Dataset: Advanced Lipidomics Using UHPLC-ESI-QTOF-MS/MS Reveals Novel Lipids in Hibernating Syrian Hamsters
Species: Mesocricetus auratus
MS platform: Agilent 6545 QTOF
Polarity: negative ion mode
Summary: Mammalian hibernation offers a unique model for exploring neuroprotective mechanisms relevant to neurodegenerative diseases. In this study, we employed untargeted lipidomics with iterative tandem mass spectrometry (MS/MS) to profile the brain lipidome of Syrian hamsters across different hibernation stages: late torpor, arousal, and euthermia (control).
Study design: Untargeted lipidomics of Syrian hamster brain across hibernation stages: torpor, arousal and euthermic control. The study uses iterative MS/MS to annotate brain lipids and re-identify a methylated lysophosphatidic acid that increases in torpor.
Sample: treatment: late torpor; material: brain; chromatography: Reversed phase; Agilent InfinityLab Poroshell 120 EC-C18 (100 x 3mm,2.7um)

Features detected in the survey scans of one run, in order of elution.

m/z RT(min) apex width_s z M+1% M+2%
483.021 16.48 2.6e3 336 - - -
341.198 16.48 1.2e3 232 - - -
806.987 16.48 1.1e3 343 - - -
940.953 16.53 1.2e3 4 - - -
996.010 16.54 7.0e3 349 - - -
610.967 16.55 1.3e3 122 - - -
773.002 16.62 1.2e3 203 - - -
265.146 16.64 3.4e3 344 - - -
472.002 16.67 1.3e3 311 - - -
446.962 16.69 1.1e3 17 - - -
983.016 16.74 3.0e3 2 - - -
482.319 16.74 9.6e2 56 - - -
171.101 16.81 1.7e3 109 - - -
298.155 16.84 1.2e3 286 - - -
568.975 16.92 2.5e3 284 - - -
650.978 16.93 1.9e3 321 1 19 -
359.186 16.94 1.0e3 64 - - -
185.081 16.99 1.3e3 65 - - -
1051.945 17.01 9.7e2 293 - - -
282.952 17.01 9.6e2 67 - - -
880.997 17.03 1.6e3 306 - - -
595.994 17.03 1.3e3 284 - - -
470.031 17.11 2.2e3 328 - - -
319.015 17.14 1.0e3 49 - - -
393.170 17.14 1.7e3 228 - - -
965.998 17.14 9.5e2 343 - - -
101.001 17.22 1.2e3 3 - - -
353.201 17.24 1.3e3 9 - - -
955.970 17.24 1.2e3 312 - - -
776.962 17.25 1.0e3 78 - - -
898.962 17.28 1.4e3 297 - - -
774.969 17.30 2.4e3 301 - - -
101.001 17.31 1.1e3 4 - - -
489.189 17.32 1.1e3 187 - - -
900.942 17.33 1.4e3 276 - - -
312.171 17.35 3.7e3 341 - - -
486.972 17.38 2.2e3 327 - - -
265.007 17.40 2.5e3 333 - - -
816.960 17.40 1.8e3 312 - - -
304.046 17.40 1.2e3 121 - - -
814.987 17.41 2.3e3 322 - - -
341.201 17.43 1.0e3 15 - - -
280.977 17.45 1.1e3 78 - - -
605.027 17.47 1.1e3 5 - - -
570.972 17.49 1.0e3 119 - - -
773.002 17.50 1.2e3 48 - - -
860.924 17.50 1.1e3 300 - - -
143.990 17.58 5.4e3 332 - - -
482.316 17.59 9.6e2 11 - - -
353.202 17.61 1.2e3 39 - - -
101.060 17.63 1.0e3 137 - - -
101.001 17.70 1.2e3 4 - - -
119.946 17.70 1.1e3 16 - - -
997.012 17.71 2.0e3 346 - - -
693.971 17.71 1.0e3 87 - - -
734.962 17.74 1.0e3 85 - - -
804.935 17.74 1.0e3 31 - - -
608.992 17.76 2.2e3 314 - - -
389.999 17.76 1.2e3 276 - - -
732.982 17.77 1.9e3 291 - - -
882.979 17.77 1.1e3 110 1 36 -
699.477 17.79 1.3e3 75 - - -
482.321 17.81 1.0e3 22 - - -
526.988 17.82 1.9e3 336 - - -
322.966 17.82 1.6e3 300 - - -
337.203 17.83 1.2e3 88 - - -
778.592 17.84 1.2e3 37 - - -
183.004 17.86 3.0e3 302 - - -
692.968 17.89 1.6e3 291 - - -
327.182 17.89 1.5e3 81 - - -
430.016 17.93 1.1e3 24 - - -
633.018 17.94 3.0e3 334 - - -
718.012 17.94 1.3e3 299 - - -
429.013 17.95 6.0e3 338 - - -
844.949 17.95 1.6e3 271 1 32 -
841.001 17.96 7.3e3 72 1 22 -
717.010 17.96 6.8e3 270 - - -
757.020 17.96 5.6e3 290 1 18 -
551.022 17.96 5.2e3 324 - - -
115.919 17.96 4.7e3 344 - - -
964.992 17.96 2.5e3 4 - - -
1046.996 17.96 1.4e3 4 - - -
938.988 17.96 1.4e3 308 - - -
839.025 17.96 1.4e3 38 - - -
1128.993 17.96 1.2e3 3 - - -
1186.966 17.96 9.8e2 3 - - -
923.004 17.97 5.6e3 5 1 22 -
924.979 17.97 4.3e3 4 1 21 -
884.964 17.97 2.5e3 119 1 22 -
856.973 17.97 2.1e3 300 - - -
759.000 17.97 1.5e3 270 - - -
1170.986 17.97 1.5e3 3 - - -
1088.983 17.97 1.3e3 8 - - -
1252.989 17.97 1.1e3 2 - - -
472.976 17.97 9.5e2 3 - - -
512.990 17.98 1.3e3 4 - - -
554.978 17.98 1.0e3 2 - - -
635.008 17.99 2.7e3 214 - - -
574.972 17.99 2.6e3 4 - - -
698.963 17.99 2.5e3 3 1 17 -
656.975 17.99 2.4e3 3 - - -
471.002 17.99 1.9e3 4 - - -
780.966 17.99 1.9e3 3 1 23 -
553.005 17.99 1.8e3 12 1 33 -
187.096 17.99 1.6e3 291 - - -
1039.925 17.99 1.6e3 4 1 35 -
844.605 17.99 1.6e3 2 - - -
430.987 17.99 1.3e3 5 - - -
842.591 17.99 1.2e3 6 - - -
224.911 17.99 1.1e3 2 - - -
390.890 17.99 1.1e3 3 - - -
308.887 17.99 1.1e3 2 - - -
101.002 17.99 1.1e3 6 - - -
188.898 17.99 1.1e3 4 - - -
116.928 17.99 6.1e3 11 - - -
184.896 17.99 3.6e3 3 - - -
1020.024 17.99 3.2e3 3 1 21 -
306.995 17.99 2.9e3 4 - - -
120.923 17.99 2.8e3 6 - - -
492.969 17.99 2.7e3 4 1 17 -
410.966 17.99 2.4e3 3 - - -
186.896 17.99 1.3e3 3 - - -
328.963 17.99 1.1e3 4 - - -
185.897 17.99 1.1e3 2 - - -
134.989 17.99 1.0e3 3 - - -
762.919 17.99 9.5e2 2 - - -
204.972 18.00 1.9e3 3 - - -
268.927 18.00 1.7e3 3 - - -
117.019 18.00 1.5e3 8 - - -
680.916 18.00 1.3e3 3 - - -
616.960 18.00 1.1e3 3 - - -
142.940 18.00 1.1e3 2 - - -
100.027 18.00 1.0e3 2 - - -
249.067 18.01 2.0e3 3 - - -
388.999 18.01 1.5e3 4 - - -
248.071 18.01 1.2e3 3 - - -
200.945 18.02 2.7e3 4 - - -
187.014 18.02 2.6e3 3 - - -
364.952 18.02 1.5e3 5 - - -
186.018 18.02 1.4e3 3 - - -
131.034 18.02 1.4e3 12 - - -
277.098 18.02 1.1e3 2 - - -
282.949 18.03 2.4e3 4 - - -
106.990 18.03 2.2e3 4 - - -
215.046 18.03 2.1e3 3 - - -
214.049 18.03 1.5e3 2 - - -
446.960 18.03 1.5e3 19 - - -
528.964 18.03 1.3e3 165 - - -
172.998 18.04 2.0e3 3 - - -
149.979 18.04 1.8e3 4 - - -
172.002 18.04 1.2e3 3 - - -
150.999 18.04 1.2e3 4 - - -
180.839 18.04 1.1e3 6 - - -
151.995 18.04 7.0e3 4 - - -
178.841 18.04 2.2e3 6 - - -
176.843 18.04 1.3e3 6 - - -
110.007 18.06 1.3e3 7 - - -
184.944 18.07 3.1e3 6 - - -
